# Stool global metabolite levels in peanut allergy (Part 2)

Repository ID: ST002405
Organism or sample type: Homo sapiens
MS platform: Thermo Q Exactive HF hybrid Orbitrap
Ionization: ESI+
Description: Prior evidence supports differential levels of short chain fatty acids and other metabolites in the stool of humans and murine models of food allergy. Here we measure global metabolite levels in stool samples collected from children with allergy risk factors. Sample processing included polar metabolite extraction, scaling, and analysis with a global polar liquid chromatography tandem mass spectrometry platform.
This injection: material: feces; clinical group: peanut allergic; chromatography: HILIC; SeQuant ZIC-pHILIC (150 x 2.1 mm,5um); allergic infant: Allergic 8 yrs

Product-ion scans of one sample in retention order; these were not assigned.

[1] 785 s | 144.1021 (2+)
144.1019 / 100
127.0756 / 1
126.0916 / 9
109.0651 / 9
82.4356 / 1
81.0705 / 22
79.0550 / 5
78.8894 / 1
75.6546 / 1
75.5095 / 1

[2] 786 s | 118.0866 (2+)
118.0868 / 29
101.0602 / 33
100.0761 / 19
85.6051 / 4
83.0496 / 5
82.0656 / 3
78.3247 / 4
72.0815 / 100
56.0502 / 15
55.0551 / 33

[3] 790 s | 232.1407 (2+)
232.1405 / 100
215.1139 / 13
175.1190 / 5
173.0922 / 5
158.0921 / 7
116.0712 / 6
112.0876 / 3
100.0512 / 6
70.0659 / 29
60.0565 / 4

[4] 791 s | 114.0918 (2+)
114.0917 / 100
96.0812 / 5
82.3990 / 2
79.0547 / 6
78.9049 / 2
78.9004 / 2
78.8545 / 2
72.4633 / 2
69.0706 / 6
68.0500 / 2

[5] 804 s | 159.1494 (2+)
159.1491 / 100
142.1227 / 97
113.0711 / 4
103.1235 / 4
86.0971 / 84
86.0605 / 9
72.0815 / 26
70.0658 / 8
69.0707 / 7
57.0342 / 3

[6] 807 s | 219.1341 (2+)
219.1338 / 45
202.0709 / 6
173.1282 / 7
156.1019 / 3
130.0865 / 70
86.3586 / 3
84.0814 / 100
56.0504 / 2

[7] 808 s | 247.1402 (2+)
247.1403 / 100
229.1301 / 6
202.1190 / 5
159.0765 / 10
158.0927 / 7
133.0973 / 10
132.0770 / 10
116.0710 / 18
115.0867 / 5
70.0659 / 55

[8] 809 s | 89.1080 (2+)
72.0816 / 100

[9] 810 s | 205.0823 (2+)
205.0824 / 22
187.0714 / 27
170.0450 / 64
159.0783 / 13
148.0605 / 100
141.0663 / 10
130.0500 / 82
102.0554 / 28
84.0451 / 89
70.0661 / 17

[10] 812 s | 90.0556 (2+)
82.3175 / 9
79.0445 / 9
79.0219 / 11
73.0851 / 39
72.4687 / 9
72.3719 / 11
72.0816 / 100
70.6908 / 10
69.4510 / 8
69.4467 / 12

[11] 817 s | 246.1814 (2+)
246.1813 / 100
229.1551 / 16
172.0968 / 1
146.1656 / 6
129.1392 / 3
112.1126 / 6
100.0398 / 2
84.0814 / 14
72.0815 / 4
58.0660 / 5

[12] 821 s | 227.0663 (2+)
227.0661 / 70
184.0605 / 100
181.0609 / 4
166.0498 / 56
138.0549 / 36
124.0399 / 22
120.0453 / 4
96.0450 / 24
80.0502 / 19
68.0502 / 15

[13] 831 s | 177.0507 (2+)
160.0968 / 20
159.1132 / 8
159.0403 / 4
134.0449 / 100
116.0346 / 49
114.0918 / 22
88.0400 / 89
74.0244 / 60
70.0659 / 12
70.0296 / 5

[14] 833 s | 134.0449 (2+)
134.0447 / 7
116.0344 / 7
88.0399 / 74
79.0685 / 6
79.0634 / 8
75.7960 / 6
74.0244 / 100
72.6691 / 6
72.6154 / 6
72.6112 / 7

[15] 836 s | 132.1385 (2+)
132.1384 / 100
86.0970 / 28
86.0437 / 2
82.2636 / 2
82.2116 / 1
78.7262 / 3
78.7057 / 2
73.0655 / 14
60.0816 / 37
55.0551 / 18

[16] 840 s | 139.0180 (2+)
113.9419 / 24
79.2160 / 24
77.9430 / 29
76.0251 / 23
76.0209 / 25
75.8538 / 25
64.4150 / 31
60.9161 / 23
56.9656 / 100
54.1256 / 29

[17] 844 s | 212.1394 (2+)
212.1385 / 35
195.1130 / 100
125.0711 / 10
123.0114 / 14
98.0607 / 11
90.0921 / 13
88.0763 / 8
72.0815 / 20
70.0659 / 19
58.0660 / 22

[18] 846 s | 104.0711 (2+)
107.8761 / 10
104.0709 / 100
86.0606 / 29
75.8469 / 9
72.7645 / 10
72.6358 / 10
69.7219 / 9
69.7011 / 11
68.0503 / 47
58.0661 / 29

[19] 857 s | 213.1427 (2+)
213.1427 / 34
196.1163 / 100
195.1134 / 2
168.1218 / 5
126.0751 / 4
99.0641 / 2
98.0608 / 5
71.0694 / 6
70.0658 / 10

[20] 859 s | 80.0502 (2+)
80.0502 / 100
53.0395 / 2

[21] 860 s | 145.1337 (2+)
145.1335 / 31
128.1072 / 100
86.0609 / 10
79.3923 / 3
79.2638 / 3
79.2357 / 3
79.2309 / 3
72.7981 / 3
72.0816 / 49
57.0343 / 3

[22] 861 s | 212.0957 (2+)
212.0952 / 44
195.1130 / 100
167.1181 / 5
125.0712 / 9
122.0966 / 3
98.0606 / 11
70.0659 / 17
58.0660 / 2

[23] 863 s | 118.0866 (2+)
118.0863 / 10
101.0606 / 13
100.0763 / 4
86.3646 / 4
85.9888 / 4
82.1429 / 4
78.5833 / 4
72.0815 / 100
56.0506 / 5
55.0550 / 19

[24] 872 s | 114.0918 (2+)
114.0918 / 100
96.0814 / 6
90.5491 / 2
86.4788 / 1
86.3605 / 2
82.6772 / 1
79.0631 / 2
79.0549 / 8
69.0707 / 5
68.0502 / 4

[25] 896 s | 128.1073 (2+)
128.1072 / 100
86.7519 / 6
86.0971 / 71
82.0658 / 28
79.3765 / 8
72.8985 / 6
72.8436 / 6
72.0452 / 19
69.0706 / 42
60.0454 / 17

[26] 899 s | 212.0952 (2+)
212.0952 / 100
195.1129 / 51
167.1180 / 2
125.0712 / 5
123.0114 / 3
98.0606 / 5
90.0919 / 3
72.0815 / 4
70.0659 / 10
58.0660 / 5

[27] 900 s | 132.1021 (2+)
132.1020 / 13
121.7819 / 5
86.0970 / 100
86.0305 / 6
82.2505 / 4
78.7203 / 4
78.7144 / 5
75.4017 / 4
69.0707 / 6
58.9346 / 5

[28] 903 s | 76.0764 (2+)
76.0762 / 9
72.8859 / 2
58.0660 / 100

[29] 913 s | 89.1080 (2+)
72.0816 / 100
72.0452 / 7

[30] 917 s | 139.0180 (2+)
107.8803 / 23
85.7472 / 24
81.7792 / 21
78.4137 / 26
78.3059 / 29
78.2880 / 22
75.1747 / 26
75.1475 / 26
74.9834 / 22
56.9657 / 100
